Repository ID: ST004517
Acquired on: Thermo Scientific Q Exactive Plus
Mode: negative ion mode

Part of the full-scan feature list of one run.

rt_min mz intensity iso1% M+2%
1.35 116.929 2.9e5 - -
1.35 399.096 2.6e5 - -
1.35 230.067 2.5e5 - -
1.35 226.072 2.1e5 - -
1.35 303.084 2.0e5 - -
1.35 248.054 1.6e5 - -
1.35 163.040 1.5e5 - -
1.35 596.134 1.5e5 - -
1.35 221.030 1.5e5 - -
1.35 224.006 1.3e5 - -
1.35 325.997 1.2e5 - -
1.35 221.006 1.1e5 - -
1.35 345.178 1.1e5 - -
1.35 408.214 1.1e5 - -
1.35 334.005 9.6e4 - -
1.35 360.130 9.6e4 - -
1.35 181.064 8.9e4 - -
1.35 244.083 7.5e4 - -
1.35 144.030 7.5e4 - -
1.37 189.041 8.5e5 8 -
1.37 203.104 7.9e5 11 -
1.37 340.140 7.0e5 18 -
1.37 270.110 7.7e4 - -
1.38 327.084 3.0e5 14 -
1.38 223.028 2.0e5 - -
1.38 262.057 1.3e5 - -
1.38 352.013 1.2e5 - -
1.38 360.021 8.7e4 - -
1.39 174.077 5.2e5 11 -
1.39 238.072 2.5e5 - -
1.39 258.062 1.5e5 - -
1.40 261.942 1.0e5 - -
1.40 331.162 9.3e4 - -
1.42 214.018 6.5e5 7 8
1.42 191.056 2.8e5 - -
1.42 216.944 2.2e5 - -
1.42 254.071 2.5e5 - -
1.42 272.078 1.9e5 - -
1.42 230.115 1.4e5 - -
1.43 705.246 2.4e5 38 -
1.43 244.130 9.9e4 - -
1.43 241.083 8.4e4 - -
1.43 395.094 7.8e4 - -
1.45 179.002 8.1e5 8 4
1.45 116.979 3.1e5 - -
1.45 332.099 2.4e5 19 -
1.45 224.952 1.3e5 - -
1.45 357.142 1.0e5 - -
1.46 88.988 8.4e5 - -
1.46 410.130 7.5e5 14 -
1.46 355.100 5.0e5 13 -
1.46 273.002 4.8e5 10 8
1.46 440.141 3.6e5 16 -
1.46 450.126 3.0e5 17 -
1.46 282.084 2.1e5 - -
1.46 320.099 1.6e5 - -
1.46 257.948 1.2e5 - -
1.46 274.076 1.0e5 30 -
1.46 347.031 8.4e4 - -
1.47 287.958 7.6e5 - -
1.47 288.966 6.8e5 9 -
1.47 310.041 3.6e5 13 -
1.47 400.111 3.5e5 18 -
1.47 142.051 3.3e5 - -
1.47 235.046 3.3e5 - -
1.47 232.083 2.7e5 - -
1.47 585.215 1.9e5 37 -
1.47 432.120 1.8e5 20 -
1.47 296.973 1.8e5 - -
1.47 85.030 1.5e5 - -
1.47 117.333 1.3e5 - -
1.47 375.105 1.2e5 - -
1.47 391.019 1.2e5 - -
1.47 116.706 1.1e5 34 -
1.47 420.060 1.0e5 - -
1.47 97.440 9.6e4 - -
1.47 259.004 7.6e4 - -
1.48 276.073 4.3e5 10 -
1.48 385.100 3.3e5 16 -
1.48 185.046 1.1e5 - -
1.48 265.068 1.1e5 - -
1.48 309.109 9.2e4 - -
1.49 273.073 8.6e5 - -
1.49 345.094 8.5e5 16 -
1.49 290.063 5.7e5 10 -
1.49 222.041 3.3e5 10 -
1.49 215.994 8.3e4 - -
1.50 189.088 6.2e5 - -
1.50 227.067 5.8e5 11 -
1.50 267.074 5.3e5 10 -
1.50 218.067 5.1e5 9 -
1.50 130.051 5.0e5 - -
1.50 192.981 2.4e5 - -
1.50 317.099 2.2e5 - -
1.50 433.194 1.4e5 - -
1.50 335.146 9.4e4 - -
1.52 217.119 8.2e5 13 -
1.52 196.025 1.3e5 - -
1.53 185.010 2.5e5 - -
1.53 225.052 2.2e5 - -
